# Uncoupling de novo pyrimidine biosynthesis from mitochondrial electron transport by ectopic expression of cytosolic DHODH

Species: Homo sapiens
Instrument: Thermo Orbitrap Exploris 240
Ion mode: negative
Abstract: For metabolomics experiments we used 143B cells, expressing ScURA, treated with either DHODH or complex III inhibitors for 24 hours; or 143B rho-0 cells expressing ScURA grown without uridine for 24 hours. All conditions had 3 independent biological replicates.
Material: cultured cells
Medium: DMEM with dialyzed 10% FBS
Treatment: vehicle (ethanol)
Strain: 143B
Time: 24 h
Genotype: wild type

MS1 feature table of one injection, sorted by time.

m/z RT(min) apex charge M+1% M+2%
784.149 6.53 1.3e5 - - -
197.808 6.54 1.0e6 - - -
195.811 6.54 9.4e5 - - -
199.805 6.54 5.2e5 - - -
838.672 6.54 2.0e5 - - -
61.006 6.54 1.2e5 - - -
693.336 6.54 1.1e5 - - -
125.024 6.54 8.8e4 - - -
183.103 6.54 6.7e4 - - -
140.976 6.56 2.5e5 - - -
640.998 6.56 1.4e5 - - -
173.118 6.56 8.2e4 - - -
122.025 6.56 7.7e4 - - -
641.663 6.57 1.0e5 - - -
102.056 6.57 8.7e4 - - -
283.192 6.57 7.4e4 - - -
835.011 6.57 5.9e4 - - -
639.667 6.59 5.2e4 - - -
183.139 6.59 4.7e4 - - -
61.988 6.60 2.0e6 - - -
355.984 6.60 9.7e4 - - -
169.087 6.60 7.1e4 - - -
70.946 6.62 1.3e6 - - -
68.996 6.62 1.3e6 - - -
162.982 6.62 1.0e6 - - -
87.009 6.62 9.4e5 - - -
117.019 6.62 8.4e5 - - -
164.840 6.62 3.1e5 - - -
195.976 6.62 2.5e5 - - -
517.989 6.62 1.2e5 - - -
72.943 6.63 1.1e6 - - -
255.224 6.63 1.5e5 - - -
802.005 6.63 1.3e5 - - -
659.332 6.63 9.3e4 - - -
803.336 6.63 9.1e4 - - -
217.052 6.63 6.0e4 - - -
693.336 6.65 1.5e5 - - -
199.805 6.67 3.4e5 - - -
162.839 6.67 2.8e5 - - -
270.216 6.67 9.1e4 - - -
215.129 6.67 7.9e4 - - -
254.221 6.67 7.4e4 - - -
201.113 6.67 7.0e4 - - -
181.072 6.68 3.1e5 - - -
117.056 6.68 7.5e4 - - -
154.087 6.68 3.9e4 - - -
75.009 6.70 7.0e5 - - -
676.999 6.70 1.1e5 - - -
289.070 6.70 9.5e4 - - -
227.129 6.70 5.6e4 - - -
129.092 6.70 5.4e4 - - -
62.997 6.71 1.5e6 - - -
72.943 6.71 1.4e6 - - -
89.024 6.71 9.5e5 - - -
427.653 6.71 9.6e4 - - -
144.067 6.71 7.9e4 - - -
222.044 6.71 5.7e4 - - -
169.051 6.71 4.2e4 - - -
162.982 6.73 1.1e6 - - -
678.996 6.74 1.1e5 - - -
217.045 6.74 6.8e4 - - -
113.061 6.74 6.6e4 - - -
63.809 6.74 6.4e4 - - -
70.946 6.76 2.2e6 - - -
136.892 6.76 2.2e6 - - -
208.935 6.76 6.8e5 - - -
210.932 6.76 3.3e5 - - -
83.025 6.76 1.4e5 - - -
782.340 6.76 8.9e4 - - -
764.672 6.76 8.1e4 - - -
840.669 6.76 6.1e4 - - -
170.997 6.76 5.9e4 - - -
786.335 6.77 1.3e5 - - -
290.088 6.77 1.1e5 - - -
765.339 6.77 7.2e4 - - -
834.012 6.77 6.5e4 - - -
622.664 6.77 5.8e4 - - -
624.661 6.77 4.4e4 - - -
410.984 6.77 3.4e4 - - -
70.946 6.79 1.9e6 - - -
68.996 6.79 1.4e6 - - -
517.323 6.79 1.2e5 - - -
87.009 6.80 8.4e5 - - -
286.880 6.80 1.3e5 - - -
178.054 6.80 5.5e4 - - -
142.051 6.80 5.0e4 - - -
184.062 6.80 4.4e4 - - -
72.943 6.82 2.1e6 - - -
117.019 6.82 1.6e6 - - -
835.343 6.82 8.9e4 - - -
377.085 6.82 7.6e4 - - -
227.165 6.82 6.2e4 - - -
100.004 6.82 6.0e4 - - -
215.033 6.84 1.4e6 - - -
304.034 6.84 2.4e5 - - -
288.877 6.84 1.1e5 - - -
692.670 6.84 7.8e4 - - -
63.808 6.84 4.5e4 - - -
164.840 6.85 3.3e5 - - -
418.112 6.85 1.7e5 - - -
